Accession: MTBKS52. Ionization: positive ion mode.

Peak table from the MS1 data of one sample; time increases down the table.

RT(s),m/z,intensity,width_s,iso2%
932,145.956,3.6e1,6,-
932,526.527,3.4e1,5,-
932,523.487,2.2e1,4,-
933,616.565,3.9e1,6,-
933,596.596,3.7e1,11,-
933,495.457,2.1e1,6,-
933,468.443,1.5e1,4,-
933,617.541,3.0e1,4,-
933,553.542,2.8e1,13,-
933,658.608,2.7e1,5,-
933,508.465,2.6e1,7,-
933,314.262,2.4e1,3,-
933,480.454,1.4e1,4,-
934,620.591,4.1e1,4,-
934,551.527,2.5e1,3,-
934,182.964,5.3e1,12,-
934,620.602,4.4e1,7,-
934,644.595,2.6e1,4,-
934,730.682,1.4e1,7,-
934,156.987,1.1e1,6,-
934,747.588,9.1e0,3,-
935,590.550,5.6e1,32,-
935,606.588,4.6e1,5,-
935,574.518,3.2e1,5,-
935,648.619,4.2e1,7,-
935,622.616,3.8e1,5,-
935,567.564,3.7e1,4,-
935,636.609,3.5e1,5,-
935,284.912,3.1e1,3,-
935,603.544,2.4e1,5,-
935,684.621,2.1e1,5,-
935,561.509,1.8e1,6,-
935,110.016,1.7e1,13,-
935,102.126,1.7e1,3,-
936,662.626,3.5e1,4,-
936,572.518,2.7e1,5,-
936,589.539,2.3e1,2,-
936,661.633,2.3e1,9,-
936,656.589,2.0e1,7,-
936,506.459,1.8e1,5,-
936,499.499,1.2e1,4,-
936,524.511,4.6e1,7,-
936,605.562,3.1e1,4,-
936,539.519,3.1e1,5,-
936,101.007,2.4e1,10,-
936,494.796,1.8e1,6,-
936,505.243,1.3e1,3,-
936,585.585,1.1e1,4,-
936,188.966,9.0e0,8,-
937,576.533,5.0e1,11,-
937,520.468,3.3e1,8,-
937,142.989,3.0e1,12,-
937,101.010,2.9e1,11,-
937,165.991,2.5e1,3,-
937,651.637,2.3e1,4,-
937,676.671,2.1e1,5,-
937,138.977,1.9e1,6,-
937,492.448,1.5e1,6,-
937,540.530,4.9e1,3,-
937,436.369,9.1e0,4,-
938,522.484,4.6e1,7,-
938,624.626,3.9e1,7,-
938,591.554,3.1e1,6,-
938,609.587,2.6e1,3,-
938,628.558,2.5e1,3,-
938,674.642,2.4e1,4,-
938,511.489,2.1e1,4,-
938,643.579,1.7e1,5,-
938,547.485,1.5e1,4,-
938,568.564,4.3e1,16,-
938,145.953,3.9e1,3,-
938,693.686,1.4e1,5,-
939,636.617,4.6e1,4,-
939,574.524,3.6e1,9,-
939,593.571,3.3e1,10,-
939,688.654,2.8e1,4,-
939,598.599,2.0e1,3,-
939,407.324,5.1e1,3,-
939,636.628,4.7e1,4,-
939,678.669,3.4e1,9,-
939,146.981,3.0e1,8,-
939,558.497,2.8e1,11,-
940,618.572,4.0e1,6,-
940,646.607,3.8e1,13,-
940,602.556,3.4e1,8,-
940,506.450,2.3e1,7,-
940,927.213,2.2e1,3,-
940,182.191,2.1e1,8,-
940,101.504,2.1e1,4,-
940,712.664,2.0e1,5,-
940,552.528,5.2e1,3,-
940,538.513,5.2e1,7,-
940,632.601,4.6e1,4,-
940,604.560,4.4e1,4,-
940,498.489,2.9e1,12,-
940,614.534,2.9e1,3,-
940,659.604,2.1e1,7,-
940,102.128,1.3e1,3,-
940,479.418,9.1e0,6,-
941,524.498,4.8e1,5,-
941,223.988,3.0e1,4,-
941,673.601,1.9e1,8,-
941,605.565,3.1e1,5,-
941,649.620,2.4e1,4,-
941,570.590,2.3e1,7,-
941,645.597,2.0e1,4,-
941,718.691,1.5e1,5,-
941,707.469,1.3e1,3,-
941,125.972,7.1e0,4,-
942,540.539,4.9e1,4,-
942,684.629,1.9e1,3,-
942,112.085,1.9e1,5,-
942,676.647,3.1e1,7,-
942,551.536,3.0e1,3,-
942,101.507,2.7e1,4,-
942,539.525,2.6e1,2,-
942,698.624,1.6e1,7,-
942,559.500,1.6e1,4,-
943,708.478,1.1e1,4,-
943,140.995,4.6e1,5,-
943,662.630,4.4e1,8,-
943,581.567,3.7e1,16,-
943,600.520,3.0e1,3,-
943,714.665,1.5e1,5,-
943,471.339,1.4e1,6,-
944,574.512,3.8e1,4,-
944,604.575,4.9e1,6,-
944,429.394,4.8e1,8,-
944,536.507,4.8e1,13,-
944,582.578,4.2e1,6,-
944,644.594,3.5e1,4,-
944,506.467,2.3e1,5,-
944,422.288,2.2e1,4,-
944,653.656,2.1e1,4,-
945,144.979,5.4e1,3,-
945,622.606,5.2e1,9,-
945,630.574,4.4e1,6,-
945,534.491,3.3e1,4,-
945,245.878,3.3e1,5,-
945,424.349,2.4e1,5,-
945,608.594,4.8e1,6,-
945,182.960,4.8e1,7,-
945,565.526,3.8e1,3,-
945,560.515,3.4e1,7,-
945,142.991,2.8e1,4,-
945,617.575,2.2e1,3,-
945,504.446,1.7e1,5,-
945,689.655,1.3e1,5,-
945,494.795,1.2e1,4,-
945,100.957,1.2e1,11,-
945,702.518,1.0e1,4,-
946,576.533,5.0e1,7,-
946,596.597,4.9e1,7,-
946,522.489,4.5e1,6,-
946,619.576,3.1e1,7,-
946,763.440,3.1e1,2,-
946,609.605,2.9e1,6,-
946,663.643,2.5e1,9,-
946,525.516,2.5e1,4,-
946,665.693,1.8e1,5,-
946,217.098,1.1e1,6,-
946,105.956,1.0e1,3,-
946,648.621,4.6e1,10,-
946,618.578,4.6e1,5,-
946,146.978,3.8e1,4,-
946,589.536,3.0e1,5,-
946,539.521,2.5e1,7,-
947,636.624,5.3e1,7,-
947,510.486,4.7e1,11,-
947,526.522,3.5e1,3,-
947,617.555,3.3e1,3,-
947,145.953,3.3e1,12,-
947,553.535,3.2e1,12,-
947,637.618,3.0e1,6,-
947,223.985,2.7e1,4,-
947,647.602,2.6e1,3,-
947,668.588,2.6e1,5,-
947,165.988,2.3e1,4,-
947,527.517,1.7e1,5,-
947,691.656,1.5e1,4,-
947,602.549,4.9e1,15,-
947,621.604,3.6e1,6,-
947,652.645,3.6e1,8,-
947,664.660,3.5e1,4,-
947,583.582,2.4e1,6,-
947,561.503,2.2e1,5,-
947,101.506,1.9e1,9,-
947,713.654,1.5e1,5,-
947,136.020,1.4e1,7,-
948,604.562,5.0e1,7,-
948,588.545,4.0e1,9,-
948,644.604,3.9e1,6,-
948,607.575,3.4e1,6,-
948,399.299,1.7e1,6,-
948,540.531,5.4e1,8,-
948,650.634,5.1e1,17,-
948,562.524,5.1e1,17,-
948,610.617,4.7e1,7,-
948,624.621,4.1e1,8,-
948,518.460,2.2e1,4,-
